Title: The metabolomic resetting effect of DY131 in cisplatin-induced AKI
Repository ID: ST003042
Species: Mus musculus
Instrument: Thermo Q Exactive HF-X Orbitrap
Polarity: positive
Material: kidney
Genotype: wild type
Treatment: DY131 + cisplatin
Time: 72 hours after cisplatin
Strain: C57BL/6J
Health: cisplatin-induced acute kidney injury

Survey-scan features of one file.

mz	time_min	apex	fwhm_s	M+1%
209.1	9.16	6.3e4	5	-
224.1	9.16	4.6e4	95	-
180.1	9.16	3.6e4	91	-
168.1	9.16	2.7e4	74	-
294.2	9.16	2.4e4	7	-
186.1	9.17	7.1e4	8	-
74.1	9.17	4.6e4	37	-
214.6	9.17	3.5e4	5	-
198.0	9.19	4.4e4	69	-
179.6	9.19	3.4e4	6	-
340.0	9.19	1.5e4	10	-
199.1	9.21	1.5e5	7	-
179.1	9.21	1.4e5	7	-
82.1	9.21	1.2e4	14	-
177.1	9.22	2.4e4	6	-
199.6	9.22	2.2e4	9	-
158.6	9.22	1.9e4	6	-
279.2	9.22	1.1e4	14	-
235.1	9.22	1.0e4	6	-
290.2	9.22	1.0e4	4	-
236.1	9.24	6.7e4	52	-
298.2	9.25	2.6e4	10	-
267.1	9.27	1.1e4	22	-
299.2	9.27	1.1e4	6	-
433.3	9.28	1.1e4	25	-
192.1	9.28	1.0e4	12	-
185.6	9.30	3.0e4	6	-
277.1	9.30	8.8e3	8	-
315.1	9.30	7.3e3	8	-
151.6	9.32	2.9e5	8	-
177.1	9.32	2.1e4	5	-
330.2	9.32	1.0e4	8	-
282.2	9.32	9.9e3	35	-
235.1	9.32	8.3e3	45	-
610.2	9.32	7.0e3	7	-
106.1	9.33	8.9e4	116	-
225.2	9.33	8.2e4	11	-
251.2	9.33	1.6e4	15	-
81.1	9.33	1.0e4	16	-
201.1	9.33	8.0e3	18	-
684.2	9.35	6.8e3	11	-
430.2	9.36	2.5e4	56	-
195.1	9.36	2.3e4	7	-
213.6	9.36	2.2e4	5	-
209.2	9.38	7.5e4	14	-
210.2	9.38	2.1e4	30	-
375.1	9.38	1.4e4	23	-
240.1	9.38	1.1e4	7	-
279.7	9.38	1.0e4	6	-
426.0	9.38	1.0e4	32	-
220.1	9.38	9.2e3	18	-
290.1	9.38	8.0e3	11	-
392.5	9.38	7.5e3	6	-
178.1	9.41	1.8e4	33	-
307.2	9.41	9.8e3	24	-
537.2	9.41	7.8e3	12	-
237.2	9.43	7.4e4	7	-
221.1	9.43	2.0e4	49	-
177.1	9.44	2.9e4	9	-
311.2	9.46	1.8e4	55	-
279.1	9.46	1.3e4	5	-
193.1	9.46	7.7e3	10	-
72.1	9.48	1.2e4	47	-
159.1	9.49	4.7e4	78	-
326.2	9.49	3.5e4	95	-
292.2	9.49	1.6e4	46	-
433.3	9.49	9.3e3	5	-
264.2	9.49	9.2e3	22	-
216.1	9.51	1.1e4	31	-
399.1	9.51	1.1e4	42	-
476.3	9.52	1.5e4	5	-
277.1	9.52	9.6e3	11	-
297.2	9.52	6.3e3	7	-
206.2	9.56	3.7e5	11	-
206.7	9.56	8.8e4	10	-
163.1	9.57	2.5e4	58	-
255.1	9.57	6.9e3	13	-
303.1	9.57	6.2e3	10	-
308.2	9.59	2.9e4	96	-
237.2	9.60	7.2e4	12	-
324.1	9.60	7.8e3	6	-
225.2	9.62	8.6e4	11	-
212.2	9.62	5.5e4	35	-
412.2	9.62	1.3e4	12	-
537.2	9.62	7.2e3	5	-
104.1	9.64	2.1e5	8	-
220.1	9.64	7.9e3	14	-
203.1	9.64	6.0e3	13	-
75.0	9.64	5.6e3	6	-
80.0	9.65	3.1e4	77	-
210.2	9.65	1.6e4	8	-
305.1	9.65	6.0e3	14	-
325.2	9.67	2.9e4	14	-
297.1	9.67	9.6e3	35	-
433.3	9.67	9.3e3	16	-
215.1	9.67	9.2e3	8	-
118.1	9.68	1.6e5	99	-
82.1	9.68	1.0e4	24	-
287.1	9.68	7.0e3	17	-
209.2	9.70	8.7e4	20	-
195.1	9.70	2.6e4	11	-
228.2	9.72	4.7e4	34	-
103.1	9.72	1.6e4	32	-
375.1	9.72	1.5e4	34	-
145.1	9.72	1.4e4	64	-
74.1	9.73	5.2e4	39	-
204.1	9.73	1.2e4	22	-
76.1	9.73	7.7e3	28	-
274.2	9.73	6.6e3	6	-
297.2	9.75	7.0e3	9	-
610.2	9.75	6.2e3	8	-
292.2	9.76	1.8e4	28	-
252.7	9.76	1.5e4	4	-
340.0	9.76	9.8e3	8	-
195.1	9.78	2.9e4	9	-
277.1	9.78	8.1e3	14	-
276.2	9.80	9.5e3	21	-
402.1	9.80	8.9e3	27	-
192.1	9.80	6.2e3	7	-
237.2	9.81	8.4e4	6	-
325.2	9.81	3.5e4	17	-
419.3	9.81	3.1e4	59	-
242.2	9.81	2.7e4	62	-
302.1	9.81	1.2e4	75	-
229.2	9.81	1.2e4	31	-
457.2	9.81	9.2e3	48	-
220.1	9.81	9.0e3	6	-
501.2	9.81	7.2e3	20	-
152.1	9.83	9.6e4	185	-
200.1	9.83	4.8e4	73	15
217.1	9.83	2.0e4	16	-
210.2	9.83	1.9e4	7	-
433.3	9.83	8.8e3	21	-
248.1	9.85	7.3e3	12	-
310.2	9.89	8.4e4	4	-
344.2	9.89	2.7e4	33	-
257.1	9.89	2.6e4	75	-
261.1	9.89	1.2e4	30	-
298.2	9.89	6.3e3	13	-
288.3	9.91	2.9e5	67	19
209.2	9.91	1.2e5	14	21
328.2	9.91	7.3e4	72	22
256.3	9.91	5.8e4	15	-
281.0	9.91	4.6e4	56	17
351.2	9.91	2.5e4	56	-
244.2	9.91	1.8e4	31	-
250.2	9.91	1.5e4	25	-
135.1	9.91	1.5e4	163	-
220.1	9.91	1.3e4	21	-
251.1	9.91	1.3e4	13	-
420.3	9.91	1.0e4	29	-
72.1	9.91	9.7e3	27	-
300.9	9.93	2.1e4	15	-
254.1	9.93	1.8e4	38	-
279.1	9.93	1.2e4	6	-
220.9	9.94	3.0e4	46	-
346.1	9.94	1.5e4	69	-
307.2	9.94	1.0e4	22	-
194.2	9.96	2.2e5	69	13
96.0	9.96	1.4e5	94	-
237.2	9.96	1.1e5	8	-
225.2	9.96	9.5e4	19	-
310.2	9.96	8.7e4	16	-
212.2	9.96	7.8e4	23	-
153.1	9.96	7.7e4	37	-
238.2	9.96	4.7e4	46	-
189.0	9.96	3.0e4	22	-
210.2	9.96	3.0e4	11	-
107.1	9.96	2.4e4	71	-
179.1	9.96	2.3e4	48	-
253.2	9.96	1.6e4	14	-
250.2	9.96	1.4e4	11	-
161.1	9.96	1.2e4	42	-
264.2	9.96	1.2e4	25	-
177.1	9.97	4.4e4	24	-
235.2	9.97	9.1e3	21	-
235.9	10.01	3.0e4	22	-
270.2	10.01	1.1e4	13	-
214.1	10.01	1.0e4	46	-
263.1	10.01	7.7e3	29	-
97.1	10.02	2.1e5	103	-
167.1	10.02	3.4e4	64	-
243.1	10.02	1.8e4	8	-
294.2	10.02	1.4e4	16	-
233.2	10.02	1.0e4	6	-
160.1	10.02	1.0e4	8	-
552.5	10.02	1.0e4	4	-
82.1	10.02	1.0e4	12	-
287.1	10.02	9.5e3	28	-
345.0	10.02	5.6e3	8	-
83.1	10.04	3.3e5	118	-
233.9	10.04	2.6e4	20	-
663.4	10.04	1.4e4	6	43
240.1	10.04	7.9e3	17	-
298.9	10.04	6.1e3	13	-
297.1	10.04	6.1e3	11	-
256.3	10.05	2.6e5	6	-
278.1	10.05	1.8e4	23	-
219.1	10.05	9.5e3	24	-
216.1	10.05	7.0e3	19	-
